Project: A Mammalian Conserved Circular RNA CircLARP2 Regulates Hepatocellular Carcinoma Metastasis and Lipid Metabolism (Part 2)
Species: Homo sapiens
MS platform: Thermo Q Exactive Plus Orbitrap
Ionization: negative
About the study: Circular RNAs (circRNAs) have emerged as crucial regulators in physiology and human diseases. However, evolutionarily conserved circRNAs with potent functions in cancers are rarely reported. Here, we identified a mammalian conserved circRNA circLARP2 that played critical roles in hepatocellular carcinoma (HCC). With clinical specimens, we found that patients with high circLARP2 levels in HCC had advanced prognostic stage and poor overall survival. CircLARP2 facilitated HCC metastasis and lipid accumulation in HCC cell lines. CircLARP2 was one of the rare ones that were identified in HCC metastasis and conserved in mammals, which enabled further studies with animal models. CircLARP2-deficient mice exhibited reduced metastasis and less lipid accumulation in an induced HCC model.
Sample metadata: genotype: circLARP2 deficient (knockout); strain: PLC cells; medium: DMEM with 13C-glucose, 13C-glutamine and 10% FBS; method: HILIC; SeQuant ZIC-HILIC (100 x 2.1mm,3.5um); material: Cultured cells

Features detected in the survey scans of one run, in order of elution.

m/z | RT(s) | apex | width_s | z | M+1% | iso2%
102.949 | 414 | 1.7e5 | 29 | - | - | -
318.875 | 414 | 3.0e5 | 38 | - | - | -
136.892 | 414 | 1.7e5 | 3 | - | - | -
449.306 | 414 | 1.6e5 | 2 | - | - | -
394.890 | 415 | 8.0e5 | 33 | 1 | 10 | -
326.903 | 415 | 5.8e5 | 33 | - | - | -
386.862 | 415 | 4.2e5 | 38 | - | - | -
342.873 | 415 | 3.9e5 | 39 | - | - | -
262.912 | 415 | 3.4e5 | 39 | - | - | -
602.849 | 415 | 2.4e5 | 38 | - | - | -
598.853 | 415 | 1.7e5 | 11 | - | - | -
180.899 | 415 | 1.7e5 | 12 | - | - | -
454.850 | 415 | 1.5e5 | 11 | - | - | -
742.832 | 415 | 1.8e5 | 6 | - | - | -
299.919 | 416 | 1.4e5 | 20 | - | - | -
307.264 | 416 | 1.8e5 | 3 | - | - | -
185.911 | 416 | 1.8e5 | 12 | - | - | -
216.934 | 417 | 1.3e5 | 13 | - | - | -
114.934 | 417 | 3.5e5 | 2 | - | - | -
462.878 | 420 | 2.5e5 | 33 | - | - | -
391.289 | 420 | 1.6e5 | 7 | - | - | -
260.916 | 420 | 8.4e5 | 39 | 1 | 6 | -
532.866 | 420 | 7.0e5 | 38 | 1 | 14 | -
454.927 | 420 | 1.7e5 | 14 | - | - | -
464.878 | 421 | 8.8e5 | 38 | 1 | 16 | -
330.899 | 421 | 6.9e5 | 39 | - | - | -
600.854 | 421 | 6.2e5 | 38 | - | - | -
148.919 | 421 | 3.4e5 | 34 | - | - | -
440.223 | 421 | 2.0e5 | 3 | - | - | -
148.939 | 421 | 1.9e5 | 39 | - | - | -
393.278 | 421 | 5.8e5 | 3 | 1 | 26 | 31
473.221 | 421 | 4.6e5 | 1 | 1 | 26 | -
457.226 | 421 | 8.2e5 | 2 | 1 | 39 | -
148.061 | 422 | 6.4e5 | 25 | - | - | -
403.306 | 422 | 5.6e5 | 3 | 1 | 28 | -
534.861 | 422 | 2.6e5 | 32 | - | - | -
307.264 | 423 | 4.7e5 | 2 | 1 | 20 | -
168.921 | 423 | 1.6e5 | 26 | - | - | -
309.271 | 424 | 2.4e5 | 2 | - | - | -
596.394 | 424 | 1.7e5 | 2 | - | - | -
